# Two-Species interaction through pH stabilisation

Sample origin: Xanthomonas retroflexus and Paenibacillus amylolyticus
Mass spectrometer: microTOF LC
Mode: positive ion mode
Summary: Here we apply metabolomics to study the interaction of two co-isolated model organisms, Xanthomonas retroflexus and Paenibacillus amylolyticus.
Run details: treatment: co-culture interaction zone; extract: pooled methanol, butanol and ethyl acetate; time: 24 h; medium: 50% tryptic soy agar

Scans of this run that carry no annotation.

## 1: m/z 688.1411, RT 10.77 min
(223.068,44)
(225.049,33)
(267.002,30)
(285.011,44)
(299.065,38)
(341.019,43)
(355.072,100)
(356.072,38)
(357.069,27)
(359.030,77)

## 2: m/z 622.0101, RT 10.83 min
(311.955,17)
(331.956,18)
(351.959,24)
(393.971,25)
(413.973,16)
(455.986,14)
(475.994,35)
(477.988,45)
(540.004,100)
(558.018,34)

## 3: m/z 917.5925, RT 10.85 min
(203.110,5)
(259.173,100)
(260.176,18)
(415.176,25)
(416.179,6)
(471.239,20)
(472.241,5)
(527.300,22)
(528.305,6)
(563.229,8)

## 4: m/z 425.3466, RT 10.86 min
(407.297,12)
(408.296,4)
(423.326,100)
(425.340,7)

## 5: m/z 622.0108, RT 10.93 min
(331.955,22)
(351.965,24)
(393.971,35)
(413.980,28)
(415.973,24)
(455.988,30)
(475.992,23)
(477.987,36)
(540.007,100)
(558.014,34)

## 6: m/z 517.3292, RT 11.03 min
(251.047,36)
(252.050,10)
(307.109,82)
(308.113,12)
(363.174,100)
(364.179,23)
(419.232,10)
(515.417,6)

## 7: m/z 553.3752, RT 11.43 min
(263.201,7)
(264.201,1)
(312.176,4)
(313.183,100)
(314.186,16)
(315.183,4)

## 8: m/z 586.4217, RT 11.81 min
(306.127,10)
(362.189,15)
(363.191,4)
(418.251,44)
(419.253,9)
(474.313,100)
(475.316,29)
(476.318,4)
(530.375,31)
(531.380,11)

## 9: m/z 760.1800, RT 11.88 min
(223.068,52)
(225.046,29)
(281.055,41)
(285.012,20)
(299.065,68)
(300.067,23)
(355.072,100)
(356.074,32)
(357.070,15)
(359.030,17)
